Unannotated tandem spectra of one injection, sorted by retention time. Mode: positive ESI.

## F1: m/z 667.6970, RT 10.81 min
667.6954 100
524.4008 15
117.0774 11
523.3970 11
409.2061 10
390.1969 9
525.2651 9
619.3088 9
664.3671 9
641.8690 8
525.4052 8
467.2415 8
468.2559 8
313.1477 8
435.9032 8
164.0739 8
124.0643 7
621.3248 7
215.1161 7
357.8657 7
102.0507 7
262.8822 7
205.1212 7
417.2203 7
244.8106 7
408.1962 7
133.0664 7
188.0815 7

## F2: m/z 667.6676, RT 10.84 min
667.6677 100
523.3794 28
438.2089 27
524.3763 21
175.1042 20
438.7158 18
123.0906 18
151.0630 17
583.7874 16
124.0543 16
447.2145 15
369.6758 14
563.2846 14
474.5600 13
496.7391 13
647.7032 13
196.1072 13
102.0525 12
467.7317 12
109.0722 12
372.8126 12
215.1045 12
437.7014 12
575.5968 12
603.2982 11
89.0474 11
473.8919 11
665.2891 11

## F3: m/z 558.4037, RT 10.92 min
558.4044 100
555.5513 13
302.2046 11
280.2263 10
543.8860 8
337.0992 7
152.9864 7
284.9599 7
130.1416 6
555.3873 6
166.0744 6
373.6950 6
321.2143 6
555.6871 6
149.1069 6
176.0464 6
223.9074 6
393.0644 6
477.9920 6
342.2427 5
86.0610 5
198.9541 5
223.0278 5
556.2190 5
363.7445 5
469.2493 5
552.3091 5
513.3058 5

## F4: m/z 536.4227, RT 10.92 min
280.2227 100
281.2256 51
298.2320 34
155.0067 11
282.2344 10
299.2303 9
124.0731 8
122.1388 7
256.2237 7
133.9653 6
148.8449 6
283.2162 6
112.9996 6
186.1924 6
176.9839 6
177.1453 6
301.2492 6
283.2406 6
341.1625 6
449.1663 6
311.2356 5
409.1189 5
491.1759 5
533.3954 5
235.2066 5
404.1485 5
534.7771 5
238.1883 5

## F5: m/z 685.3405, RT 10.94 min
685.3422 100
549.4092 14
523.3970 12
524.4027 11
380.1950 11
163.9886 10
546.3808 10
525.2701 9
493.9384 9
554.7881 9
551.2644 8
619.5643 8
525.7663 8
105.0708 8
543.2754 8
473.9163 8
614.6461 8
274.1617 7
350.1835 7
604.3597 7
325.1772 7
458.8916 7
670.3726 7
322.6663 7
222.1109 7
313.1566 7
447.2446 7
506.9181 7

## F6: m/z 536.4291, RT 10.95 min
280.2265 100
281.2319 38
298.2354 30
99.0330 26
149.1037 24
299.2361 21
284.2553 19
507.2090 19
172.0099 19
199.0291 19
227.0858 19
279.8820 18
123.0954 18
283.2297 17
355.1783 17
169.0223 17
111.0297 16
205.0927 16
155.1247 16
260.0472 16
272.2921 16
125.1106 16
491.1767 15
300.2527 14
215.0665 14
255.8109 14
153.1085 14
409.1273 13

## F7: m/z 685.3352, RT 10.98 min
685.3392 100
549.4167 11
163.9837 10
409.7039 9
157.0831 8
467.7503 8
621.3154 8
523.3047 8
381.1830 8
393.1700 8
173.0821 7
396.8665 7
400.7029 7
555.3708 7
447.2622 7
505.2579 7
670.5307 7
478.4984 7
545.3876 7
377.7231 7
177.0826 7
286.8838 7
645.3304 7
679.3621 7
415.8709 7
409.2101 6
435.7262 6
524.3983 6

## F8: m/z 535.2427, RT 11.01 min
535.2448 100
280.2195 19
532.3107 14
184.9547 13
223.0723 13
311.2673 13
404.8881 13
460.7878 12
226.0481 12
306.0499 12
140.0282 11
349.1836 10
384.2706 10
347.1140 10
268.2372 10
271.0965 10
270.2136 9
298.2379 9
449.1489 9
359.1905 9
341.1110 8
533.3080 8
298.3340 8
328.9952 8
317.0454 8
409.1188 8
508.7403 8
272.1219 8

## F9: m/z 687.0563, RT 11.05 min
687.0554 100
549.4240 44
685.3613 25
117.0811 13
163.9887 12
371.2010 12
331.1709 12
525.2944 11
322.6725 10
612.8531 10
447.2505 9
409.7259 9
237.1965 9
467.2633 9
409.2170 9
496.7553 8
239.2059 8
416.2323 8
396.8826 8
448.9124 8
455.2522 8
482.2512 8
612.3585 8
380.1996 7
644.3515 7
508.5206 7
523.4017 7
466.2606 7

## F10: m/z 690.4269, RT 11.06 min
549.4243 100
687.3905 69
687.0538 65
550.4290 56
688.3865 47
687.7209 37
687.8915 14
686.7358 14
551.4219 14
280.2306 13
496.2628 13
135.1035 11
137.1143 10
282.1548 10
239.2117 9
396.8826 9
482.9368 9
490.5677 8
95.0874 8
680.3798 8
240.1241 8
487.9208 8
377.2093 8
393.7208 8
584.8412 8
543.7985 8
349.1884 8
493.3056 8

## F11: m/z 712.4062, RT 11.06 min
163.9917 100
549.4296 80
120.9533 67
571.4112 47
712.4081 39
175.1130 30
670.3738 29
575.4326 25
699.3854 23
487.2741 22
709.7930 22
371.2221 20
669.3649 20
686.7256 20
504.0211 19
709.6517 19
438.7405 18
237.2020 18
120.9771 17
137.1180 17
525.2894 17
549.4778 17
543.6270 17
550.4288 17
599.3324 17
573.4119 16
709.3594 16
153.0827 16

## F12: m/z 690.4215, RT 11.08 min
549.4200 100
687.3821 46
550.4193 35
687.0496 29
687.7139 20
686.7128 19
688.3847 16
237.1946 14
280.2319 13
124.0635 12
409.2134 11
549.5067 11
551.4277 11
239.2129 10
688.6168 10
137.1160 10
632.8392 10
221.1995 10
219.1821 9
124.1049 9
621.3456 9
688.7272 8
679.3825 8
231.1086 8
639.6885 8
649.3627 8
217.0963 8
407.1291 8

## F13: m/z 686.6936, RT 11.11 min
686.6974 100
549.4067 39
523.3786 17
467.7393 15
117.0742 14
524.4010 12
163.9847 11
455.2438 10
273.0764 10
561.2242 10
447.2253 9
496.7546 9
137.1177 9
217.1502 9
399.0647 9
550.9541 9
551.3414 9
658.3623 9
206.1105 9
377.1838 9
421.2117 9
438.2065 9
101.0438 8
415.8884 8
612.5112 8
669.8367 8
380.6982 8
228.7785 8

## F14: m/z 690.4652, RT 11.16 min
549.4537 100
550.4515 55
687.0853 20
687.7631 15
124.0723 15
686.7504 15
563.3244 13
237.2066 13
687.4205 12
688.0889 12
102.0621 11
371.2199 10
688.4197 10
237.1232 10
551.4680 10
177.1071 9
95.0813 9
97.0945 9
146.0908 9
549.5574 9
121.0938 9
385.9450 9
496.2911 9
565.0886 9
688.8362 9
574.8554 9
582.3338 9
247.1355 9

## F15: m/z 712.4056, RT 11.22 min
163.9907 100
571.4094 56
712.4054 50
669.3678 46
549.4321 35
710.0092 31
146.0768 29
698.3740 28
709.7863 28
572.4045 27
377.1984 26
709.9091 25
409.2165 25
133.0676 25
670.3768 23
710.4022 23
575.4440 22
550.4308 21
666.7075 21
433.1861 21
120.9527 20
392.2083 20
679.3795 20
237.1940 19
649.3669 19
175.1178 19
164.0196 17
701.3767 17

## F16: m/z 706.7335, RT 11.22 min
706.7381 100
380.2024 19
342.1832 19
322.1781 19
704.1548 18
703.3928 18
531.9422 17
703.8851 17
175.1116 16
467.2595 16
496.2706 16
525.7737 16
503.2623 15
313.1628 15
703.6453 14
409.7195 14
438.2402 13
583.3492 13
389.2066 12
495.7687 12
695.5034 11
371.1981 11
404.7190 11
415.8878 11
254.8012 11
302.1711 11
641.8851 11
511.2820 11

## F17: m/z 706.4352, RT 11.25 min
706.4383 100
703.6724 25
703.4167 24
447.2635 15
409.7447 15
496.2956 15
525.3126 14
373.2088 13
380.2182 13
699.4323 12
467.2823 12
583.3501 11
389.2279 11
703.9404 11
554.3322 11
352.2121 11
563.3514 11
157.0896 10
704.1739 10
612.3781 10
641.3806 10
704.7114 10
157.1136 10
473.2732 10
667.1619 10
441.9001 10
467.7841 10
545.3389 10

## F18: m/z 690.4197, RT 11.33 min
549.4208 100
550.4177 53
408.1960 23
109.0908 22
186.1017 19
487.2660 18
255.1246 17
496.2639 17
239.2064 16
135.1028 16
175.1066 16
409.2120 16
237.1883 16
679.3745 14
239.2373 13
268.1358 13
442.2188 13
371.1999 13
351.1818 13
154.0712 12
223.2052 12
605.3209 12
551.4271 12
102.0539 11
497.7511 11
621.3459 11
78.9150 11
482.9572 11

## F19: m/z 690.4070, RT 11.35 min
549.4072 100
612.8188 31
550.4103 27
111.1000 24
409.7091 23
351.1740 23
496.2603 22
389.1905 20
438.2159 19
239.2032 19
488.2440 19
237.1863 18
579.2936 18
688.3464 17
280.2272 17
409.1808 16
121.0871 16
468.2441 16
188.0801 16
687.7699 15
658.9835 15
411.1857 15
670.3536 15
532.6049 15
624.9849 15
146.0720 14
438.7295 14
512.6144 14

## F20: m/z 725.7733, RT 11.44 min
725.7749 100
723.9433 32
574.3459 27
670.9141 26
724.1932 25
313.1777 23
464.7499 21
724.0323 21
371.8864 21
415.2488 21
467.9480 20
623.3622 20
186.1085 19
584.3279 19
693.1849 19
322.1744 19
444.2357 19
670.3923 19
144.1467 19
215.1259 18
545.3295 18
271.1416 18
384.1805 18
424.2132 18
496.7925 18
696.9320 18
117.0798 17
531.5151 17

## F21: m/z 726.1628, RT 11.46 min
726.1539 100
724.2281 71
723.9824 67
409.2651 51
724.4963 45
380.2484 41
524.8339 34
146.1000 33
583.3891 33
723.3522 32
391.2538 31
441.2682 30
197.0827 30
641.4587 30
701.8449 30
244.1680 28
513.9955 28
347.8857 27
177.0777 26
335.2186 26
553.3219 26
351.7264 25
554.3667 25
215.1440 25
469.2725 25
341.1849 24
611.9103 24
673.7559 24

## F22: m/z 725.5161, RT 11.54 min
725.5107 100
117.0943 18
724.0157 18
554.3888 16
670.9528 15
496.8481 14
680.4907 13
157.1184 12
227.1138 12
438.3079 12
146.1016 11
435.3102 11
377.9144 11
496.3558 11
467.8676 11
707.4772 11
723.5615 10
389.2637 10
492.3412 10
379.7484 10
719.5217 10
467.3223 10
516.3622 10
642.4387 10
186.1383 9
409.2791 9
473.9891 9
633.4637 9

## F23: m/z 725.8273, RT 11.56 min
725.8272 100
439.2896 9
215.1464 9
621.4142 9
724.1428 9
379.7462 9
699.9739 9
467.8198 9
157.1035 8
468.3198 8
724.2481 8
496.8283 8
435.2969 7
389.2399 7
175.1339 7
448.2946 7
525.3366 6
467.3072 6
563.3711 6
670.9531 6
545.9012 6
131.0900 5
447.3046 5
480.9877 5
670.4691 5
186.1248 5
371.2446 5
554.3721 5

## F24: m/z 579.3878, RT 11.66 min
579.3914 100
243.1003 11
175.0467 7
210.7797 7
373.2604 7
105.0762 7
217.2211 7
564.4977 7
425.1072 6
327.2443 6
243.0352 6
433.2079 6
123.1252 6
575.4470 6
255.0787 6
274.0536 6
193.0299 5
206.9985 5
124.0512 5
163.0144 5
339.2159 5
353.0180 5
205.0268 5
343.2444 5
510.2955 5
225.2042 5
490.7360 5
300.2112 5

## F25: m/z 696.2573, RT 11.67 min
696.2630 100
692.5083 50
410.3046 38
564.4059 37
342.2383 32
350.7531 29
409.3001 29
493.6936 28
447.3219 27
495.3470 26
164.0994 26
168.1233 25
593.3751 25
371.9358 25
377.2764 25
430.7148 25
467.8493 25
301.2098 24
431.8130 24
670.5172 24
454.6674 24
621.4824 24
438.3144 23
627.0206 23
438.8250 23
465.9830 23
474.8392 23
496.4139 23

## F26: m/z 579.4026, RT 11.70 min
579.4001 100
227.1089 19
515.1063 11
139.0520 10
239.0871 10
327.2449 10
553.3675 10
248.2413 9
484.2776 9
237.1054 8
462.3167 8
576.4626 8
331.1693 8
547.4209 8
343.2452 8
200.1422 7
535.3389 7
283.1519 7
410.3038 7
525.3129 7
410.9403 6
219.0115 6
253.9431 6
328.2670 6
261.1693 6
327.1765 6
373.2650 6
445.0787 6

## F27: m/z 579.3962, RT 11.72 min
579.3972 100
391.2490 13
271.1751 12
197.1028 12
111.0517 12
328.2617 11
533.4028 11
225.0937 11
535.1536 11
575.2635 11
577.1533 10
343.2498 10
155.0397 10
315.1599 10
387.2874 10
541.2368 10
259.0442 9
473.8165 9
576.3417 9
275.9659 9
136.0381 9
307.0914 9
576.4705 9
577.4781 9
186.0967 8
493.2853 8
247.0872 8
207.0612 8

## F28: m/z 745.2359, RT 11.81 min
745.2354 100
380.2729 27
467.8458 15
351.2575 14
175.1469 14
467.3448 13
563.4216 13
583.4280 13
496.3577 13
728.5574 13
730.8182 12
670.5209 12
445.3176 11
403.2859 11
737.5549 11
584.9205 10
728.7935 10
730.5388 10
733.0449 10
186.1409 10
455.3528 10
496.8955 10
733.5886 10
555.4108 10
431.3033 10
461.7637 10
728.2998 10
742.1316 10

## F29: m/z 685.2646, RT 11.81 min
685.2629 100
670.5092 38
525.8934 37
679.5024 28
299.2234 26
525.4059 26
681.7636 26
682.2574 26
496.8651 26
545.4911 26
645.3671 24
392.2873 23
583.4221 23
641.4763 22
458.3400 22
678.4772 22
681.9957 21
682.3458 21
583.9416 21
302.2418 20
157.1190 20
335.2223 20
631.5483 19
362.7664 19
679.8502 19
683.5068 19
102.0769 18
487.6725 18

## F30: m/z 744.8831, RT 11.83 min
744.8804 100
447.3298 24
380.2749 16
117.0958 15
87.0499 13
157.1414 13
641.4692 13
380.7573 13
554.4036 13
563.4160 12
707.1049 12
670.4995 12
468.3274 11
565.2397 11
729.7610 11
409.9652 11
512.6926 10
737.5322 10
474.0163 10
726.6656 10
532.0548 10
458.3187 9
526.3950 9
553.4154 9
628.7860 9
467.3771 9
183.1201 9
467.3315 9

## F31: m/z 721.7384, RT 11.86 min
721.7407 100
467.3163 65
525.8599 36
447.2985 35
389.2540 35
435.2943 33
718.3216 31
133.0930 29
685.2151 29
685.4597 26
400.2645 26
351.2281 24
397.2568 24
496.3424 24
496.8352 24
358.2274 23
101.0581 22
524.8466 22
365.4385 22
512.6782 22
597.3742 21
431.7816 21
554.3856 21
326.9595 20
371.7473 20

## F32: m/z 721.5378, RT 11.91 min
721.5367 100
438.3185 39
583.4318 32
380.2733 32
493.7057 30
117.0999 28
496.8719 27
416.2995 27
467.3483 26
389.2884 24
621.4700 23
454.6674 23
306.2244 22
290.7009 21
438.2081 20
681.2438 20
680.5071 20
248.2220 19
448.3386 19
257.1842 19
669.5109 19
693.5287 19
709.8641 18
474.0116 18
609.7952 18
427.3315 18
296.7176 18
467.8420 18

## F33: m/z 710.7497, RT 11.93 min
710.7478 100
164.0158 76
120.9716 55
409.2765 54
351.2367 53
467.8259 49
641.4596 45
554.3959 42
571.4897 40
215.1659 37
437.2806 36
654.4667 34
555.3909 34
525.8765 31
670.4843 30
670.9828 29
525.3770 28
496.8477 27
550.5152 27
668.8786 27
175.1403 25
447.3108 24
131.0953 24
691.4308 24
669.4765 23
700.0094 23
467.3243 22
168.1204 21

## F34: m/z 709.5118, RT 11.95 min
409.2803 100
571.4848 99
416.2918 86
554.3945 82
186.1385 80
674.2461 79
215.1572 74
526.3746 74
157.1121 71
375.2117 67
496.3448 66
293.8710 64
120.9724 62
135.1228 62
604.4305 61
415.9536 61
164.0134 56
695.6505 54
396.9482 53
173.1295 51
641.9721 50
264.1777 50
493.8447 49
707.6404 48
157.1370 47
670.4717 47
707.0093 47
95.0942 46

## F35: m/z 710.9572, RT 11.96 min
710.9534 100
164.0072 59
380.2339 51
525.8410 38
707.4515 38
322.1908 33
120.9648 32
571.4517 30
549.4561 29
496.3185 29
669.4246 29
389.2410 27
438.2687 26
447.2831 25
674.4233 25
117.0855 24
525.3226 24
683.7375 24
102.0718 23
684.7099 23
362.0198 23
514.3049 23
656.2362 22
175.1119 22
641.9128 22
552.3618 21
605.7224 20
467.7851 20

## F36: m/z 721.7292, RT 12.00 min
721.7288 100
467.8045 78
380.2520 49
473.9905 42
351.2246 41
680.4704 41
467.3002 39
706.9682 38
719.4863 37
699.4874 36
409.2617 34
612.9334 32
552.0317 32
496.3284 31
440.5370 28
670.4473 28
642.9095 27
447.2916 26
621.4040 26
342.2150 25
545.3708 25
487.1248 24
352.2177 24
509.3095 23
584.4100 23
479.2984 23
117.0909 23
546.0787 22

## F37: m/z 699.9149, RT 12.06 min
699.9174 100
117.0823 39
526.3231 32
467.2758 31
505.2985 31
351.2089 30
377.2118 27
416.2397 26
554.8255 26
632.3795 25
168.0996 24
525.8018 24
583.3475 23
447.2474 22
580.6846 19
679.4014 19
452.2416 18
99.0728 18
185.1062 18
313.1784 18
611.3470 18
639.7040 18
698.3657 17
388.0251 17
244.1481 17
584.3344 17
655.3799 17
696.4310 17

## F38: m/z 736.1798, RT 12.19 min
736.1753 100
699.9114 32
380.2214 31
467.2606 30
120.9565 28
226.9310 26
415.9092 25
526.3069 25
467.7727 23
732.4484 23
734.4062 22
163.9931 22
313.1748 22
670.8973 20
438.7599 19
525.3037 19
707.7195 19
173.0825 18
583.3316 18
382.4440 18
545.7045 18
691.3999 18
190.1069 17
576.3201 17
732.9235 17
575.4513 17
692.3724 17
701.4036 17

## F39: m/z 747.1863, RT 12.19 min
747.1880 100
554.3168 42
583.3427 40
438.2495 28
186.1127 24
467.7858 22
745.1075 21
728.4391 19
712.8107 19
730.5612 18
712.5984 18
573.5936 17
744.1150 17
518.9133 17
459.2798 17
551.3051 17
704.2125 17
744.2495 17
571.0212 16
342.1871 16
603.8619 16
612.8688 16
435.2486 16
497.2878 16
668.4846 16
672.7006 16
713.0124 16
344.1883 16

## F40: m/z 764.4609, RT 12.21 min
764.4648 100
438.2489 19
87.0379 16
641.3754 15
447.2593 14
410.2455 13
751.4163 13
186.1103 13
730.4171 12
710.9235 12
505.2908 12
424.2415 12
693.5089 12
747.4600 12
553.1791 12
473.9612 11
632.3795 11
721.6863 11
244.1411 10
373.7054 10
626.5123 10
673.4028 10
728.1713 10
273.1648 10
719.4292 10
728.7043 10
554.8073 10
762.3595 10

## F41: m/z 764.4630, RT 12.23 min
764.4601 100
496.7848 11
728.6711 9
728.7087 9
737.4415 8
496.2886 8
612.3570 8
698.2746 8
467.2635 8
761.2089 7
493.3040 7
380.7198 7
760.6927 7
648.8587 7
669.4100 7
750.8596 7
377.8782 7
571.0209 7
409.2149 6
371.2112 6
404.9795 6
438.2511 6
438.7597 6
670.4030 6
255.1360 6
363.0225 6
595.3776 6
313.1660 6

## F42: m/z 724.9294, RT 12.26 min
724.9269 100
487.2878 30
215.1258 23
641.3840 22
409.2358 22
583.3466 21
556.6585 21
554.8408 18
685.6633 18
449.2564 18
553.7077 18
217.0866 17
496.7991 17
380.2120 16
714.2455 16
389.8665 16
721.3970 16
523.2931 16
668.7170 16
554.3249 16
591.8411 16
322.2040 15
387.2059 15
445.5395 15
448.9236 15
478.9469 15
571.3687 15
474.2669 15

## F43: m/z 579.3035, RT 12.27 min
579.3052 100
405.1922 13
343.1864 12
313.0943 11
515.0181 10
183.0935 10
568.3790 9
465.1097 9
343.2380 9
316.0099 8
251.1482 8
311.0715 8
577.2902 8
343.0907 8
577.0562 8
328.1994 8
420.9847 8
140.0214 8
245.0116 8
234.0566 7
167.1071 7
327.1981 7
445.0361 7
576.3744 7
155.0199 7
394.9936 7
421.1927 7
357.2213 6

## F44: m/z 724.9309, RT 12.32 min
724.9263 100
722.1706 37
525.3099 34
583.3498 29
467.7743 28
438.2641 27
447.2634 26
722.1555 26
612.3717 26
721.4130 25
487.2904 23
81.0272 23
684.4003 22
208.1110 22
688.6713 22
352.2052 21
228.7892 21
721.9870 21
612.8691 21
478.9391 20
721.9247 20
390.4130 20
496.7954 20
582.3315 20
321.1837 19
532.3041 19
698.7132 19
144.0706 18

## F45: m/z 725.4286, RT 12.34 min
725.4300 100
157.0911 16
554.3197 16
563.3218 15
438.2578 15
409.2332 14
380.2210 14
505.3012 14
584.3492 13
612.8676 12
255.1380 12
204.8602 12
409.7376 12
439.2356 11
406.8831 10
688.6448 10
342.1933 10
496.2804 10
332.8915 10
495.2793 10
612.2900 9
722.4193 9
571.6877 9

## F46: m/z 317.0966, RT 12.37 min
317.0970 100
235.8350 17
133.9218 17
135.9140 16
102.0890 13
251.8498 13
107.0422 13
195.0648 13
192.9770 12
115.9598 11
225.0999 11
289.1971 11
273.1260 10
197.0187 10
198.0916 10
157.0937 10
151.9308 10
137.9570 9
315.1534 9
215.0533 9
221.1004 9
236.8354 9
158.9504 8
185.0816 7
204.0904 7
230.8203 7
271.1028 7
315.0854 7

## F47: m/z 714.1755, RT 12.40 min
163.9969 100
714.1753 95
711.3806 44
711.1783 42
233.1587 40
496.7941 33
117.0785 33
157.1097 33
525.3084 32
710.9159 31
175.0986 30
669.4048 28
438.2544 27
571.4276 25
244.1462 25
506.9654 24
699.9330 23
549.4553 23
701.0052 23
688.8113 23
435.9323 22
593.0091 22
93.0611 21
416.2215 21
572.4240 21
710.6584 21
322.6786 21
547.2991 21

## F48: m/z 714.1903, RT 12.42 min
714.1871 100
164.0020 44
670.4108 37
711.3871 25
571.4360 25
711.1752 24
669.4043 22
467.2880 22
120.9588 21
686.4393 20
624.8761 20
710.4285 19
496.7979 19
438.7587 18
525.3326 18
575.4731 18
366.2124 17
549.4553 17
409.2474 17
629.7055 17
712.4419 17
429.2610 16
710.9332 16
344.3480 16
511.0542 16
243.1445 16
710.6835 15
255.1415 15

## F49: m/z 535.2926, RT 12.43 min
535.2946 100
533.2953 14
235.2252 13
212.9989 12
189.0004 11
338.0471 11
155.0556 11
255.9463 11
287.9908 11
352.1940 10
199.0874 10
315.1520 10
110.0312 10
260.0652 10
162.9891 9
233.0594 9
239.0363 9
409.1727 9
158.9538 9
257.0988 9
284.2819 9
290.1302 9
449.2246 9
271.1379 8
232.1681 8
381.7738 8
155.0383 8
399.2612 8

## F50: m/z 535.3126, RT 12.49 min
535.3116 100
532.3804 17
243.0756 14
325.9362 12
183.0584 10
507.2370 10
289.0275 10
533.2568 10
230.9874 9
245.0383 9
343.2138 9
436.4399 8
360.1902 8
350.9094 8
255.0465 8
327.2259 8
533.6517 8
299.1933 7
491.3178 7
533.3119 7
375.2545 7
442.7794 7
480.2548 7
392.2873 7
341.2684 6
226.9506 6
233.0252 6
288.8653 6

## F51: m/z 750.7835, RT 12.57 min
750.7784 100
186.1304 30
409.2726 28
467.8158 25
554.3838 23
612.4241 22
583.9114 22
437.2892 21
489.3181 19
496.3361 19
163.1022 19
458.3040 18
714.2509 18
425.6652 18
710.5248 18
591.7438 17
603.4239 17
641.9650 17
286.8766 16
603.9324 16
429.9579 16
152.0685 16
342.7421 16
415.2666 16
747.2706 16
411.9473 15
714.4764 15
722.2679 15

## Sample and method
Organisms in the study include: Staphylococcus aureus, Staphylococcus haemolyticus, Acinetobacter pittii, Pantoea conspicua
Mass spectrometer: maXis
Method: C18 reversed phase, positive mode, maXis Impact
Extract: 50% methanol
Material: bacterial isolate extract
Data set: Metabolome vs Metagenome Project
MassIVE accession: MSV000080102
